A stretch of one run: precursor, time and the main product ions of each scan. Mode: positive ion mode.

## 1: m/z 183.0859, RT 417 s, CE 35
<peaks>
164.946 | 17;
147.073 | 10;
141.859 | 100
</peaks>

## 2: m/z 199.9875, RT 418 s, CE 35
<peaks>
158.883 | 100
</peaks>

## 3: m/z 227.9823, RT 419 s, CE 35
<peaks>
186.957 | 100
</peaks>

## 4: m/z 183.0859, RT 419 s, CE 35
<peaks>
164.926 | 18;
146.953 | 10;
141.853 | 100
</peaks>

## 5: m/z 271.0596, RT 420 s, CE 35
<peaks>
253.093 | 52;
243.039 | 11;
235.129 | 5;
230.074 | 12;
229.158 | 26;
225.180 | 11;
215.017 | 5;
211.852 | 8;
210.941 | 6;
203.095 | 47;
201.092 | 5;
173.086 | 4;
163.131 | 6;
152.967 | 100;
147.070 | 11;
144.948 | 12;
121.108 | 8;
119.077 | 8
</peaks>

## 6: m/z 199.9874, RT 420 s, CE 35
<peaks>
158.886 | 100
</peaks>

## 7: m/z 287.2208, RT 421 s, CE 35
<peaks>
272.110 | 8;
270.836 | 7;
270.125 | 9;
269.083 | 76;
265.032 | 6;
259.133 | 32;
258.271 | 5;
246.931 | 4;
246.154 | 40;
243.293 | 8;
240.995 | 37;
224.969 | 65;
222.928 | 12;
217.086 | 20;
213.027 | 14;
206.991 | 12;
202.958 | 100;
202.001 | 36;
199.102 | 47;
197.150 | 7;
196.134 | 7;
195.068 | 16;
188.894 | 16;
186.950 | 4;
185.006 | 12;
174.948 | 64;
170.998 | 6;
157.132 | 11;
155.130 | 8;
150.977 | 12;
125.160 | 14;
109.033 | 4;
100.921 | 4
</peaks>

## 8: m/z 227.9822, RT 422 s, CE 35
<peaks>
210.081 | 6;
209.054 | 6;
186.906 | 100
</peaks>

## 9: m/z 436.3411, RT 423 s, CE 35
<peaks>
390.979 | 100;
148.991 | 4
</peaks>

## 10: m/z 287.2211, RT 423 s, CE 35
<peaks>
272.309 | 12;
270.128 | 6;
269.014 | 84;
259.103 | 11;
245.965 | 30;
241.002 | 32;
231.160 | 14;
230.112 | 4;
229.256 | 15;
227.189 | 23;
225.081 | 46;
222.894 | 68;
216.927 | 9;
216.053 | 12;
215.259 | 7;
213.046 | 13;
206.783 | 4;
203.136 | 100;
202.088 | 6;
201.123 | 11;
198.846 | 10;
197.221 | 15;
189.145 | 20;
186.948 | 19;
175.047 | 23;
162.914 | 6;
160.804 | 9;
129.100 | 5;
125.041 | 26;
110.884 | 10;
98.917 | 7
</peaks>

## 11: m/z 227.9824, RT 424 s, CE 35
<peaks>
209.070 | 4;
186.950 | 100
</peaks>

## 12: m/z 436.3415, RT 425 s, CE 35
<peaks>
390.934 | 100;
390.232 | 8
</peaks>

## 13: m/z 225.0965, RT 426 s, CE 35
<peaks>
209.007 | 16;
208.026 | 28;
207.053 | 100;
201.837 | 7;
197.150 | 18;
189.107 | 20;
183.935 | 79;
182.827 | 12;
181.119 | 4;
178.987 | 26;
166.951 | 11;
165.151 | 10;
146.981 | 16;
123.162 | 5;
104.949 | 19
</peaks>

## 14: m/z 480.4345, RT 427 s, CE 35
<peaks>
463.236 | 100;
461.852 | 29;
456.307 | 20;
451.690 | 55;
435.431 | 41;
433.806 | 43;
424.224 | 24;
405.684 | 77;
392.785 | 23;
226.883 | 48
</peaks>

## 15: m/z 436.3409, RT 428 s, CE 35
<peaks>
390.932 | 100
</peaks>

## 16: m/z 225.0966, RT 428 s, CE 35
<peaks>
211.056 | 5;
209.100 | 16;
208.157 | 28;
207.063 | 91;
201.981 | 15;
197.002 | 21;
189.103 | 22;
183.917 | 100;
182.868 | 9;
181.072 | 5;
179.193 | 10;
169.144 | 5;
167.048 | 6;
164.991 | 7;
147.087 | 16;
141.002 | 4;
122.978 | 5;
104.989 | 17;
99.997 | 4
</peaks>

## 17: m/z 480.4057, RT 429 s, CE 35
<peaks>
443.672 | 50;
434.816 | 47;
433.975 | 100;
420.911 | 41;
408.288 | 44;
376.403 | 34;
318.770 | 99
</peaks>

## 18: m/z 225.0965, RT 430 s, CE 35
<peaks>
209.117 | 28;
208.144 | 29;
207.064 | 99;
204.997 | 9;
201.830 | 5;
197.004 | 22;
189.101 | 12;
184.019 | 100;
183.074 | 20;
179.077 | 14;
169.058 | 9;
165.033 | 8;
146.999 | 21;
143.020 | 4;
136.993 | 10;
104.846 | 16;
97.020 | 5
</peaks>

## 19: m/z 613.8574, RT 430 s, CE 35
<peaks>
597.688 | 46;
596.292 | 90;
588.759 | 33;
534.565 | 46;
483.409 | 40;
467.000 | 77;
434.205 | 27;
359.215 | 96;
357.266 | 60;
356.301 | 59;
222.066 | 100
</peaks>

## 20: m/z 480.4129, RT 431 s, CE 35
<peaks>
462.359 | 68;
451.787 | 39;
439.250 | 61;
436.739 | 54;
433.916 | 36;
418.925 | 39;
418.023 | 64;
412.896 | 46;
408.940 | 49;
408.040 | 89;
392.752 | 39;
375.138 | 50;
365.784 | 79;
362.266 | 100;
334.659 | 50
</peaks>

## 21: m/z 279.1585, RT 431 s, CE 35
<peaks>
261.057 | 37;
250.975 | 6;
243.215 | 8;
238.054 | 6;
237.177 | 8;
233.079 | 8;
221.207 | 9;
219.946 | 4;
204.956 | 100;
201.182 | 8;
167.053 | 10;
148.984 | 39;
137.004 | 4
</peaks>

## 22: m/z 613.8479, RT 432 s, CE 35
<peaks>
596.638 | 27;
576.118 | 71;
573.867 | 57;
552.925 | 90;
539.815 | 41;
532.148 | 39;
484.295 | 100;
359.196 | 52;
285.289 | 48;
282.126 | 43;
243.114 | 58
</peaks>

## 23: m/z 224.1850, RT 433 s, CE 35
<peaks>
207.986 | 8;
207.051 | 75;
205.993 | 7;
200.777 | 6;
182.922 | 100;
178.132 | 5
</peaks>

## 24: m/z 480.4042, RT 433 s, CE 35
<peaks>
462.074 | 100;
459.977 | 30;
458.893 | 46;
444.364 | 20;
439.515 | 23;
438.004 | 20;
433.754 | 13;
425.218 | 15
</peaks>

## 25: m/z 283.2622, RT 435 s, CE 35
<peaks>
268.125 | 5;
267.016 | 9;
265.133 | 100;
254.907 | 6;
247.161 | 37;
242.052 | 13;
241.106 | 5;
239.217 | 5;
237.040 | 22;
227.124 | 8;
212.928 | 10;
191.150 | 5;
169.009 | 4;
165.178 | 8;
163.102 | 9;
151.060 | 5;
149.145 | 14;
135.101 | 20;
123.112 | 5;
120.919 | 18;
109.097 | 13;
107.094 | 8;
96.941 | 4;
94.948 | 20;
93.008 | 5;
81.010 | 7
</peaks>

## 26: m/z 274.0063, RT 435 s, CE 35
<peaks>
257.058 | 23;
256.155 | 100;
255.192 | 29;
250.999 | 7;
245.793 | 15;
239.153 | 14;
237.972 | 21;
232.997 | 56;
231.969 | 6;
229.995 | 16;
228.042 | 36;
226.142 | 5;
215.109 | 13;
192.076 | 8;
184.860 | 10;
184.173 | 4;
169.001 | 5;
162.835 | 11;
160.171 | 7;
150.113 | 11;
147.997 | 5;
142.116 | 4
</peaks>

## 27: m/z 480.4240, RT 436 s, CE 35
<peaks>
462.949 | 38;
462.074 | 100;
452.883 | 52;
439.000 | 14;
433.971 | 57;
421.937 | 37;
421.157 | 27;
400.036 | 23;
390.842 | 26;
369.292 | 25;
352.285 | 29;
306.212 | 89;
282.837 | 16
</peaks>

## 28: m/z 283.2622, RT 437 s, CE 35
<peaks>
267.200 | 7;
265.173 | 100;
247.308 | 36;
241.834 | 10;
237.076 | 26;
223.151 | 6;
191.191 | 4;
177.132 | 11;
169.023 | 7;
154.882 | 5;
150.970 | 8;
149.066 | 15;
135.099 | 16;
122.969 | 8;
121.099 | 6;
109.017 | 13;
106.961 | 7;
94.932 | 22;
80.878 | 4
</peaks>

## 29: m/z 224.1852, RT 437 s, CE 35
<peaks>
208.049 | 9;
207.104 | 88;
206.148 | 5;
200.829 | 5;
182.939 | 100;
177.904 | 7
</peaks>

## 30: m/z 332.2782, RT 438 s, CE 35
<peaks>
314.965 | 11;
313.953 | 100;
291.979 | 4;
290.805 | 43;
289.821 | 6;
288.769 | 16;
288.052 | 4;
287.126 | 13;
286.158 | 19;
269.137 | 9;
255.738 | 7;
140.920 | 6
</peaks>

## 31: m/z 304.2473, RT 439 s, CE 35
<peaks>
286.810 | 100;
285.983 | 21;
280.827 | 20;
276.764 | 5;
263.914 | 19;
262.831 | 55;
259.054 | 10;
258.057 | 8;
246.006 | 4;
240.912 | 4
</peaks>

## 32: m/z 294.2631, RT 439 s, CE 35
<peaks>
276.070 | 4;
248.987 | 100
</peaks>

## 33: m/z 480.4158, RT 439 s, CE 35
<peaks>
462.430 | 82;
461.688 | 91;
439.162 | 100;
435.144 | 18;
434.295 | 50;
421.166 | 68;
419.996 | 32;
375.869 | 13;
367.321 | 15;
344.949 | 33
</peaks>

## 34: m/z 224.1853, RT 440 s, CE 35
<peaks>
208.086 | 11;
207.075 | 64;
182.886 | 100;
178.037 | 6
</peaks>

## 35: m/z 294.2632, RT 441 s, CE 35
<peaks>
249.017 | 100
</peaks>

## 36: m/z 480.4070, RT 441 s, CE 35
<peaks>
462.917 | 60;
461.731 | 37;
450.225 | 32;
444.160 | 28;
442.696 | 13;
439.058 | 100;
424.396 | 21;
422.025 | 47;
420.985 | 26;
407.909 | 23;
400.052 | 13;
389.857 | 31;
237.997 | 18
</peaks>

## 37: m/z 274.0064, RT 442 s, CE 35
<peaks>
257.123 | 22;
256.108 | 100;
255.054 | 26;
246.240 | 35;
243.907 | 6;
238.273 | 7;
233.020 | 33;
230.977 | 7;
228.111 | 38;
226.842 | 6;
218.856 | 7;
218.142 | 5;
217.265 | 6;
210.814 | 5;
204.209 | 7;
203.261 | 10;
202.092 | 4;
201.133 | 5;
200.228 | 8;
196.213 | 5;
192.872 | 5;
189.157 | 30;
177.213 | 12;
171.171 | 5;
163.049 | 13;
154.962 | 6;
149.023 | 17;
147.002 | 7;
128.033 | 4;
120.097 | 9
</peaks>

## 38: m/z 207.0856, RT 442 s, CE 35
<peaks>
189.057 | 40;
160.975 | 5;
151.062 | 100;
146.886 | 10;
144.964 | 31;
133.051 | 49;
128.867 | 7;
88.984 | 22
</peaks>

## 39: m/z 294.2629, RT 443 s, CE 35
<peaks>
275.929 | 6;
249.035 | 100
</peaks>

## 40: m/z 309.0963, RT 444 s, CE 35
<peaks>
291.258 | 26;
273.159 | 7;
267.849 | 13;
263.212 | 12;
255.038 | 8;
245.078 | 14;
243.017 | 20;
231.078 | 16;
227.134 | 4;
217.017 | 10;
215.135 | 5;
213.092 | 5;
202.961 | 7;
200.969 | 4;
197.005 | 10;
183.037 | 6;
171.090 | 7;
169.055 | 6;
165.038 | 17;
147.001 | 13;
127.015 | 100;
96.952 | 15
</peaks>

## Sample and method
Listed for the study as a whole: Petroselinum crispum, blank sample
MS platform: LTQ-FT (Thermo Fisher Scientific)
Sample: cultivar: Paramount; treatment: greenhouse grown; tissue: shoot
Title: LC-MS analysis of parsley
